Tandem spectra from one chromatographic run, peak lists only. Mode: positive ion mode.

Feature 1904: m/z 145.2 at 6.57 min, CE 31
[85.1, 34]
[86.2, 2]
[99.1, 25]
[127.0, 100]

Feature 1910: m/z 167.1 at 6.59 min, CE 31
[105.2, 3]
[107.2, 4]
[120.1, 32]
[121.1, 29]
[123.1, 6]
[124.2, 6]
[125.1, 3]
[134.1, 10]
[135.0, 100]
[136.0, 4]
[137.2, 3]
[138.2, 12]
[139.1, 13]
[140.1, 3]
[148.1, 11]
[149.1, 31]
[150.2, 3]
[153.0, 3]

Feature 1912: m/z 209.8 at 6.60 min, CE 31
[139.2, 6]
[163.0, 18]
[164.0, 8]
[167.1, 7]
[177.9, 100]
[179.9, 3]
[182.1, 2]
[191.1, 4]
[192.1, 4]

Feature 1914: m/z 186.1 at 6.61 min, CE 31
[104.0, 11]
[110.2, 94]
[111.2, 12]
[120.0, 16]
[123.2, 13]
[126.2, 8]
[139.2, 21]
[140.2, 13]
[143.1, 21]
[151.1, 9]
[153.1, 9]
[154.0, 18]
[157.1, 26]
[158.1, 11]
[167.1, 94]
[168.2, 62]
[169.1, 70]
[170.1, 100]

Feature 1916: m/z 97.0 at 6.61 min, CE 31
[55.0, 4]
[69.1, 12]
[79.1, 100]

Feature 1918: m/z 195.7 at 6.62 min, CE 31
[164.0, 100]

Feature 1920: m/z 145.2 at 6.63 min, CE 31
[85.1, 43]
[86.1, 3]
[99.1, 24]
[103.1, 3]
[127.0, 100]

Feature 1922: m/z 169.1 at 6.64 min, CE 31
[107.2, 8]
[109.3, 5]
[123.2, 18]
[124.2, 2]
[125.1, 2]
[126.2, 2]
[133.1, 2]
[136.3, 2]
[137.0, 16]
[140.1, 6]
[141.1, 48]
[149.1, 3]
[150.3, 14]
[151.1, 100]
[152.1, 5]

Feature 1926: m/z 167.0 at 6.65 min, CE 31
[107.2, 6]
[109.2, 3]
[120.1, 48]
[121.1, 51]
[123.1, 11]
[124.1, 7]
[125.2, 5]
[132.1, 3]
[134.1, 12]
[135.0, 100]
[136.1, 5]
[137.1, 4]
[138.1, 15]
[139.1, 18]
[148.0, 12]
[149.0, 48]
[150.1, 8]
[152.9, 4]

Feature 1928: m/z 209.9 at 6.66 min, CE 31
[139.1, 6]
[163.0, 10]
[164.1, 6]
[167.2, 6]
[177.9, 100]
[180.0, 2]
[182.0, 2]
[191.2, 5]
[192.1, 4]

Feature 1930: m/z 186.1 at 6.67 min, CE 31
[95.1, 9]
[104.1, 10]
[110.1, 71]
[120.1, 12]
[123.1, 11]
[126.1, 6]
[139.3, 16]
[140.1, 12]
[143.0, 17]
[151.2, 8]
[153.1, 7]
[154.0, 11]
[157.2, 20]
[158.1, 8]
[167.1, 86]
[168.2, 46]
[169.1, 58]
[170.0, 100]

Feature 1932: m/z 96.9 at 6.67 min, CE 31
[55.1, 6]
[69.1, 6]
[78.1, 3]
[79.1, 100]
[97.1, 3]

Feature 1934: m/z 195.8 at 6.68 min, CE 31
[164.0, 100]

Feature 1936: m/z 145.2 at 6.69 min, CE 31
[85.1, 41]
[86.2, 3]
[99.1, 26]
[103.2, 2]
[127.0, 100]

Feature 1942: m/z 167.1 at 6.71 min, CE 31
[105.1, 7]
[107.1, 13]
[120.2, 100]
[121.1, 86]
[123.1, 19]
[124.2, 7]
[125.1, 10]
[131.2, 6]
[134.1, 16]
[135.0, 97]
[136.1, 8]
[137.2, 6]
[138.1, 26]
[139.1, 38]
[140.0, 7]
[148.1, 22]
[149.1, 81]
[150.1, 14]

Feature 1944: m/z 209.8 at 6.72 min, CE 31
[139.1, 6]
[163.0, 13]
[164.1, 7]
[167.1, 6]
[177.9, 100]
[182.1, 2]
[191.1, 4]
[192.1, 5]

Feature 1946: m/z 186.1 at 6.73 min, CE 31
[77.1, 7]
[95.0, 9]
[104.1, 12]
[110.1, 59]
[111.2, 6]
[120.0, 11]
[123.1, 12]
[139.2, 13]
[140.3, 11]
[143.0, 17]
[151.2, 9]
[154.0, 8]
[157.1, 23]
[158.1, 10]
[167.1, 64]
[168.2, 44]
[169.1, 43]
[170.1, 100]

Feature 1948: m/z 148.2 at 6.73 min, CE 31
[88.1, 6]
[101.1, 11]
[102.1, 44]
[121.0, 29]
[129.1, 45]
[130.1, 100]
[131.1, 4]

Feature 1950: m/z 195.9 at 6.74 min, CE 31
[164.0, 100]
[177.0, 2]
[178.1, 3]

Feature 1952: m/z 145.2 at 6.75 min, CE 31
[85.1, 42]
[86.2, 3]
[99.1, 25]
[103.2, 2]
[127.0, 100]

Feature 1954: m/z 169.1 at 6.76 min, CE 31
[107.0, 8]
[109.2, 6]
[122.1, 3]
[123.1, 16]
[125.2, 3]
[126.1, 2]
[137.1, 9]
[140.2, 7]
[141.2, 46]
[149.1, 2]
[150.3, 16]
[151.1, 100]
[152.2, 5]

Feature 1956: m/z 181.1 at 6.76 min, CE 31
[132.3, 5]
[133.2, 58]
[134.1, 100]
[135.2, 26]
[138.1, 2]
[149.0, 94]
[151.1, 2]
[152.1, 13]
[153.0, 5]
[161.1, 3]
[162.1, 11]
[163.1, 27]
[164.1, 5]

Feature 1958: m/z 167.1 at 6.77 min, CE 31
[105.2, 7]
[107.2, 9]
[120.1, 87]
[121.1, 100]
[122.1, 6]
[123.2, 13]
[124.1, 8]
[125.2, 9]
[130.1, 5]
[134.1, 11]
[135.0, 89]
[136.1, 6]
[138.2, 30]
[139.2, 39]
[140.2, 7]
[148.2, 21]
[149.1, 98]
[150.1, 14]

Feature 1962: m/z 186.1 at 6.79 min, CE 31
[77.1, 7]
[95.1, 8]
[104.0, 12]
[110.1, 57]
[120.0, 11]
[123.2, 9]
[139.1, 12]
[140.2, 8]
[143.0, 20]
[149.1, 6]
[151.2, 6]
[154.1, 5]
[157.1, 15]
[158.2, 7]
[167.1, 60]
[168.2, 40]
[169.1, 53]
[170.0, 100]

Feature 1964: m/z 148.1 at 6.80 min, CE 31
[88.2, 6]
[101.1, 11]
[102.1, 47]
[120.2, 2]
[121.1, 22]
[129.1, 44]
[130.1, 100]
[131.1, 4]

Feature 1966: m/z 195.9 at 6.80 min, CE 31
[149.1, 2]
[163.2, 9]
[163.9, 100]
[168.2, 2]
[177.0, 4]
[178.0, 7]
[181.7, 2]

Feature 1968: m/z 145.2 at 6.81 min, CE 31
[85.1, 39]
[86.2, 2]
[99.1, 26]
[103.2, 2]
[127.1, 100]

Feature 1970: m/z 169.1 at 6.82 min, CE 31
[107.2, 6]
[109.2, 7]
[122.1, 3]
[123.1, 14]
[124.2, 2]
[126.1, 2]
[127.1, 2]
[137.0, 5]
[140.1, 6]
[141.1, 48]
[149.1, 2]
[150.3, 13]
[151.1, 100]
[152.2, 5]

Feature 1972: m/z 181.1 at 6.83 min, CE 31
[123.1, 2]
[132.3, 4]
[133.2, 62]
[134.2, 100]
[135.1, 28]
[136.1, 2]
[149.0, 62]
[152.1, 14]
[153.0, 4]
[161.0, 3]
[162.1, 13]
[163.1, 24]
[164.1, 5]

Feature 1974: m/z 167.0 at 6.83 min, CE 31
[105.0, 6]
[107.2, 11]
[109.1, 5]
[120.1, 100]
[121.1, 71]
[123.1, 13]
[124.2, 9]
[125.2, 6]
[130.1, 5]
[134.2, 9]
[135.0, 35]
[136.0, 6]
[138.1, 23]
[139.2, 29]
[147.4, 5]
[148.1, 26]
[149.1, 79]
[150.2, 7]

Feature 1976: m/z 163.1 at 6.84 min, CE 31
[89.1, 20]
[101.2, 6]
[103.2, 3]
[105.2, 5]
[107.1, 71]
[117.1, 20]
[118.0, 22]
[119.0, 9]
[130.0, 5]
[131.1, 13]
[132.0, 100]
[133.9, 65]
[135.0, 6]
[144.0, 6]
[145.0, 25]
[146.0, 13]
[147.1, 4]
[149.9, 7]

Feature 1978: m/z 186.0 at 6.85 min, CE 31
[77.0, 7]
[95.0, 9]
[104.1, 13]
[110.1, 54]
[111.2, 6]
[120.1, 15]
[123.2, 10]
[138.1, 6]
[139.1, 16]
[140.2, 14]
[143.0, 20]
[151.2, 7]
[157.1, 14]
[158.1, 6]
[167.1, 72]
[168.2, 42]
[169.1, 49]
[170.0, 100]

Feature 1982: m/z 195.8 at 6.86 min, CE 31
[149.1, 4]
[150.1, 2]
[151.0, 4]
[152.1, 3]
[154.2, 2]
[163.9, 100]
[168.2, 3]
[177.1, 9]
[178.1, 11]
[179.1, 4]

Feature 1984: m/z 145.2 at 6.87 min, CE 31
[85.1, 47]
[86.1, 3]
[99.1, 27]
[103.2, 2]
[127.0, 100]

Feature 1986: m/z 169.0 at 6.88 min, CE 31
[107.2, 7]
[109.2, 7]
[122.1, 3]
[123.2, 16]
[124.1, 3]
[125.2, 3]
[126.2, 3]
[133.2, 2]
[137.1, 3]
[140.0, 8]
[141.1, 48]
[150.2, 17]
[151.1, 100]
[152.1, 5]

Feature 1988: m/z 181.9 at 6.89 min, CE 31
[133.1, 45]
[134.1, 100]
[135.1, 41]
[136.2, 5]
[149.0, 14]
[150.0, 2]
[153.1, 4]
[154.0, 11]
[162.1, 3]
[163.1, 9]
[164.0, 19]
[165.0, 3]

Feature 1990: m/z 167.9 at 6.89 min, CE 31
[105.1, 5]
[107.2, 7]
[109.2, 5]
[120.3, 4]
[121.1, 50]
[122.1, 16]
[123.1, 11]
[124.1, 5]
[125.2, 11]
[126.1, 5]
[131.1, 4]
[135.0, 12]
[136.0, 6]
[139.1, 28]
[140.2, 21]
[149.2, 55]
[150.0, 100]
[151.0, 18]

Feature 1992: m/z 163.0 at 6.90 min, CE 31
[89.1, 27]
[101.2, 5]
[103.1, 3]
[107.1, 100]
[116.1, 3]
[117.1, 18]
[118.0, 10]
[119.0, 9]
[130.0, 6]
[131.1, 9]
[132.0, 51]
[133.9, 29]
[135.1, 6]
[144.0, 9]
[145.1, 24]
[146.0, 11]
[147.0, 6]
[150.0, 3]

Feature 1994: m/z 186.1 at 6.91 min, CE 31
[77.2, 7]
[95.1, 10]
[104.1, 10]
[110.1, 41]
[111.3, 5]
[120.0, 14]
[123.2, 8]
[139.2, 10]
[140.1, 7]
[142.5, 5]
[143.1, 16]
[151.2, 6]
[157.1, 11]
[158.2, 6]
[167.1, 47]
[168.2, 31]
[169.1, 40]
[170.0, 100]

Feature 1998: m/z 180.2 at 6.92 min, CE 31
[105.2, 3]
[132.3, 6]
[133.2, 82]
[134.1, 100]
[135.2, 26]
[137.1, 3]
[138.2, 3]
[144.6, 3]
[145.2, 5]
[148.1, 3]
[150.1, 2]
[151.0, 26]
[152.1, 32]
[153.0, 5]
[161.2, 12]
[162.1, 49]
[163.1, 90]
[165.1, 2]

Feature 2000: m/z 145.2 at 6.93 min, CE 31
[85.1, 53]
[86.2, 3]
[98.3, 3]
[99.1, 24]
[102.0, 2]
[103.1, 3]
[127.0, 100]

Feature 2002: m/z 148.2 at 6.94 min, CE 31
[88.2, 5]
[101.1, 8]
[102.1, 41]
[121.1, 15]
[129.1, 33]
[130.1, 100]
[131.2, 5]

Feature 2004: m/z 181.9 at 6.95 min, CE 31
[133.1, 44]
[134.1, 100]
[135.1, 40]
[136.1, 5]
[149.0, 6]
[150.1, 2]
[153.2, 3]
[154.2, 11]
[162.1, 4]
[163.1, 10]
[164.0, 23]
[165.2, 2]

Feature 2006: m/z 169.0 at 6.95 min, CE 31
[107.2, 7]
[109.2, 7]
[122.2, 3]
[123.1, 15]
[124.2, 2]
[125.1, 2]
[137.2, 3]
[140.2, 7]
[141.1, 44]
[150.2, 15]
[151.1, 100]
[152.1, 4]

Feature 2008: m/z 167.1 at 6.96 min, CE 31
[105.2, 8]
[107.1, 12]
[109.1, 7]
[120.1, 96]
[121.2, 100]
[123.1, 17]
[124.2, 10]
[125.2, 11]
[126.3, 7]
[131.1, 5]
[135.0, 12]
[136.2, 5]
[138.1, 28]
[139.1, 50]
[140.1, 9]
[148.1, 21]
[149.0, 98]
[150.1, 18]

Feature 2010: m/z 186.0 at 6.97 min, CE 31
[77.1, 6]
[95.1, 9]
[104.1, 12]
[110.1, 41]
[111.1, 5]
[120.1, 14]
[123.2, 9]
[126.2, 4]
[139.1, 13]
[140.2, 9]
[143.0, 17]
[151.2, 7]
[157.1, 13]
[158.1, 5]
[167.1, 57]
[168.2, 32]
[169.1, 39]
[170.0, 100]

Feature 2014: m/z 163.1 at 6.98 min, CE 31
[89.1, 30]
[101.0, 8]
[103.1, 4]
[105.1, 5]
[107.1, 100]
[116.3, 5]
[117.1, 25]
[118.0, 10]
[119.1, 11]
[131.1, 7]
[132.0, 41]
[134.0, 30]
[135.1, 11]
[136.1, 6]
[144.1, 8]
[145.1, 34]
[146.0, 41]
[147.2, 9]

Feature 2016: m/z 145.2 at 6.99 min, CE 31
[85.1, 52]
[86.2, 3]
[99.1, 25]
[102.0, 3]
[103.2, 3]
[127.0, 100]

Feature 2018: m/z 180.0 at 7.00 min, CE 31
[105.1, 6]
[121.2, 5]
[123.2, 3]
[132.1, 8]
[133.1, 80]
[134.2, 61]
[135.1, 17]
[137.0, 4]
[138.1, 4]
[144.9, 6]
[147.0, 10]
[148.1, 5]
[149.2, 3]
[150.9, 67]
[152.2, 47]
[161.0, 21]
[162.0, 79]
[163.1, 100]

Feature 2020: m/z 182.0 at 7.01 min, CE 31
[133.2, 46]
[134.2, 100]
[135.1, 41]
[136.2, 5]
[149.0, 3]
[153.1, 3]
[154.2, 11]
[162.1, 3]
[163.2, 14]
[164.0, 33]
[165.1, 2]

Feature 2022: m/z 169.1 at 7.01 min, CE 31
[107.2, 9]
[109.1, 9]
[122.1, 4]
[123.1, 13]
[126.2, 2]
[127.2, 2]
[137.1, 2]
[140.2, 7]
[141.2, 43]
[150.2, 13]
[151.1, 100]
[152.1, 5]

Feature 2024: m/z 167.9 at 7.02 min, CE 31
[97.1, 4]
[105.2, 4]
[107.2, 7]
[109.2, 3]
[121.1, 39]
[122.1, 19]
[123.2, 13]
[124.0, 5]
[125.2, 10]
[126.1, 7]
[131.1, 3]
[135.1, 3]
[136.2, 4]
[139.1, 25]
[140.2, 19]
[149.1, 41]
[150.0, 100]
[151.1, 22]

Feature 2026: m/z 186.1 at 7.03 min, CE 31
[77.0, 7]
[95.0, 9]
[104.1, 10]
[110.1, 38]
[111.2, 6]
[120.0, 12]
[123.1, 11]
[126.1, 4]
[139.2, 10]
[140.2, 8]
[142.9, 22]
[151.1, 8]
[153.1, 4]
[157.2, 10]
[167.1, 50]
[168.1, 25]
[169.0, 42]
[170.1, 100]

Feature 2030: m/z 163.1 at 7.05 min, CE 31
[89.1, 30]
[101.0, 8]
[105.1, 4]
[107.1, 100]
[117.1, 21]
[118.0, 4]
[119.0, 9]
[121.1, 3]
[127.0, 5]
[131.1, 8]
[132.0, 17]
[133.9, 12]
[135.0, 7]
[136.0, 4]
[144.0, 12]
[145.1, 31]
[146.0, 31]
[147.1, 5]

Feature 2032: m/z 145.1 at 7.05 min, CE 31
[85.1, 52]
[86.2, 4]
[98.2, 2]
[99.1, 25]
[102.0, 3]
[103.1, 3]
[127.0, 100]

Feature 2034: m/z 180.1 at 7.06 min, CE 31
[105.0, 4]
[120.1, 3]
[123.2, 3]
[132.1, 9]
[133.1, 82]
[134.2, 70]
[135.2, 17]
[137.1, 5]
[138.1, 4]
[145.1, 4]
[147.0, 5]
[148.1, 3]
[150.9, 46]
[152.2, 35]
[153.2, 3]
[161.0, 18]
[162.0, 69]
[163.0, 100]

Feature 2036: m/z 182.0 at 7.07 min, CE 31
[133.2, 46]
[134.1, 100]
[135.1, 40]
[136.2, 7]
[139.1, 2]
[153.1, 3]
[154.1, 10]
[162.1, 4]
[163.2, 15]
[164.0, 36]

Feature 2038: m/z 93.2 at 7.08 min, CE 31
[57.1, 12]
[75.1, 100]

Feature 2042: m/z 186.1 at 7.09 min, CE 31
[77.2, 7]
[95.0, 9]
[104.1, 9]
[110.1, 46]
[111.2, 6]
[120.0, 15]
[123.2, 10]
[139.1, 13]
[140.1, 8]
[143.0, 18]
[149.2, 5]
[151.1, 7]
[157.1, 13]
[158.2, 5]
[167.1, 60]
[168.3, 37]
[169.2, 45]
[170.0, 100]

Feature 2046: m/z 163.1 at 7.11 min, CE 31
[89.1, 28]
[101.0, 7]
[107.1, 100]
[116.1, 2]
[117.1, 21]
[118.1, 3]
[119.1, 10]
[121.2, 4]
[127.1, 4]
[131.1, 8]
[132.1, 9]
[134.0, 8]
[135.0, 7]
[136.0, 4]
[144.0, 13]
[145.1, 29]
[145.9, 31]
[147.1, 5]

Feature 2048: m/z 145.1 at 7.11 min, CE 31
[85.1, 56]
[86.2, 4]
[98.2, 2]
[99.1, 24]
[102.0, 3]
[103.2, 3]
[127.1, 100]

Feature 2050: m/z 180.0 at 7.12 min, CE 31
[105.1, 5]
[112.2, 2]
[132.1, 12]
[133.1, 74]
[134.1, 60]
[135.2, 15]
[137.1, 5]
[138.1, 4]
[145.2, 5]
[147.0, 7]
[148.1, 2]
[149.9, 3]
[151.0, 51]
[152.1, 39]
[161.2, 25]
[162.0, 71]
[163.1, 100]
[165.2, 5]

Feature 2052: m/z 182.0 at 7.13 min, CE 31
[133.1, 45]
[134.1, 100]
[135.1, 40]
[136.1, 5]
[153.1, 3]
[154.1, 8]
[162.0, 3]
[163.2, 11]
[164.0, 34]
[165.1, 2]

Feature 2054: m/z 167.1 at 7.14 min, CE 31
[105.2, 10]
[107.2, 11]
[109.1, 7]
[120.1, 73]
[121.1, 100]
[122.2, 7]
[123.2, 19]
[124.1, 11]
[125.1, 12]
[126.2, 6]
[130.2, 5]
[136.1, 5]
[138.0, 32]
[139.1, 45]
[140.1, 6]
[148.2, 20]
[149.1, 84]
[150.2, 15]

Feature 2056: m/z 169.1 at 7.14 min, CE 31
[107.1, 6]
[109.0, 7]
[122.1, 3]
[123.1, 16]
[124.2, 2]
[125.2, 2]
[126.1, 2]
[140.1, 6]
[141.1, 52]
[150.2, 14]
[151.0, 100]
[152.2, 6]

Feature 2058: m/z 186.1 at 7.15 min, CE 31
[77.1, 5]
[95.1, 8]
[104.1, 11]
[110.1, 45]
[111.1, 5]
[120.1, 12]
[123.1, 10]
[125.2, 4]
[139.1, 10]
[140.1, 7]
[143.1, 17]
[151.2, 7]
[157.1, 13]
[158.1, 6]
[167.1, 56]
[168.2, 35]
[169.1, 41]
[170.1, 100]

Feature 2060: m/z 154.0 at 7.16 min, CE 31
[93.2, 4]
[95.2, 10]
[97.2, 2]
[107.1, 8]
[108.0, 3]
[109.2, 14]
[110.2, 3]
[121.2, 5]
[125.2, 7]
[126.2, 4]
[135.1, 38]
[136.0, 100]
[137.1, 3]

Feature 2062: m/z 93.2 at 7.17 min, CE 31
[57.1, 8]
[75.1, 100]

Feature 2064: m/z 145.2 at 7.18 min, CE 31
[85.1, 61]
[86.1, 4]
[98.2, 2]
[99.1, 21]
[102.0, 4]
[103.2, 4]
[127.1, 100]

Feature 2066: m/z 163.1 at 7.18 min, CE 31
[89.1, 29]
[101.1, 7]
[103.1, 3]
[107.1, 100]
[116.1, 3]
[117.1, 23]
[119.0, 8]
[121.1, 3]
[127.0, 4]
[131.1, 5]
[132.0, 8]
[134.0, 4]
[135.1, 6]
[136.0, 2]
[144.0, 13]
[145.1, 29]
[146.1, 21]
[147.1, 6]

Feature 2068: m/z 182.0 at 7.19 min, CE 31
[133.2, 51]
[134.1, 100]
[135.1, 40]
[136.2, 5]
[153.1, 4]
[154.2, 12]
[161.0, 2]
[162.0, 3]
[163.1, 15]
[163.9, 47]
[165.0, 3]

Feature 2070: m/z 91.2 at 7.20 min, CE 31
[73.0, 100]
[75.1, 2]

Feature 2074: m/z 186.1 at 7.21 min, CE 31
[77.1, 6]
[95.1, 9]
[104.1, 9]
[110.1, 42]
[111.2, 5]
[120.1, 11]
[123.1, 10]
[139.2, 11]
[140.2, 7]
[142.9, 16]
[146.0, 4]
[151.1, 7]
[157.0, 13]
[158.2, 6]
[167.1, 48]
[168.1, 28]
[169.0, 44]
[170.0, 100]

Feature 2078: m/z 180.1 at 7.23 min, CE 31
[105.2, 4]
[121.1, 4]
[123.2, 3]
[132.3, 12]
[133.1, 69]
[134.2, 68]
[135.1, 18]
[137.2, 4]
[138.2, 5]
[145.0, 6]
[151.0, 41]
[152.1, 37]
[153.2, 3]
[161.1, 19]
[162.0, 84]
[163.0, 100]
[165.2, 3]
[179.9, 3]

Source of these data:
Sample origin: Rattus norvegicus
Mass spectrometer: Thermo Q Exactive Orbitrap
Study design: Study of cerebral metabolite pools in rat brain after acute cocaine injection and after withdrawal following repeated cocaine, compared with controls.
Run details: material: brain tissue; method: positive mode, reversed phase C18-PFP; chromatography: Reversed phase; ACE Excel 2 C18-PFP (100 x 2.1mm, 2um)
Project: Cocaine administration and withdrawal
Repository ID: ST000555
